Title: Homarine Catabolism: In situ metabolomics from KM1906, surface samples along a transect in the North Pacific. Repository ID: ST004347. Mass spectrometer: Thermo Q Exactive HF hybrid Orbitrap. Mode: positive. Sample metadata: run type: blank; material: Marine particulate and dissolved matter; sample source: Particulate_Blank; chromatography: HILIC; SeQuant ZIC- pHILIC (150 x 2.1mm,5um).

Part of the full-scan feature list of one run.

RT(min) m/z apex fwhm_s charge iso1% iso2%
7.36 191.111 6.6e4 65 - - -
7.36 181.646 5.8e4 13 - - -
7.36 180.381 5.7e4 15 - - -
7.36 140.021 3.5e4 21 - - -
7.36 225.021 3.3e4 6 - - -
7.36 316.285 3.3e4 12 - - -
7.36 97.051 3.2e4 7 - - -
7.36 239.065 3.0e4 8 - - -
7.38 354.051 1.8e5 301 - - -
7.38 94.546 1.5e5 14 - - -
7.38 233.112 5.2e4 16 - - -
7.38 99.056 5.2e4 41 - - -
7.38 125.045 4.4e4 19 - - -
7.38 91.042 4.3e4 13 - - -
7.38 109.102 4.2e4 101 - - -
7.38 169.122 3.4e4 10 - - -
7.39 119.992 1.2e5 13 - - -
7.39 161.096 7.0e4 11 - - -
7.39 159.065 5.1e4 22 - - -
7.39 227.212 4.9e4 13 - - -
7.39 219.048 4.6e4 14 - - -
7.39 229.199 4.5e4 74 - - -
7.39 153.074 4.0e4 19 - - -
7.39 104.969 3.8e4 15 - - -
7.39 273.127 3.7e4 20 - - -
7.39 115.948 3.5e4 13 - - -
7.39 144.077 3.3e4 95 - - -
7.39 128.107 3.1e4 15 - - -
7.39 113.046 3.0e4 7 - - -
7.39 123.999 2.8e4 32 - - -
7.41 179.005 1.3e5 15 - - -
7.41 227.285 5.4e4 21 - - -
7.41 84.081 4.5e4 22 - - -
7.41 313.176 3.2e4 7 - - -
7.42 165.988 8.9e4 15 - - -
7.42 84.064 5.8e4 44 - - -
7.42 166.071 5.0e4 22 - - -
7.42 273.089 4.2e4 46 - - -
7.44 181.140 3.6e4 16 - - -
7.44 157.029 3.4e4 21 - - -
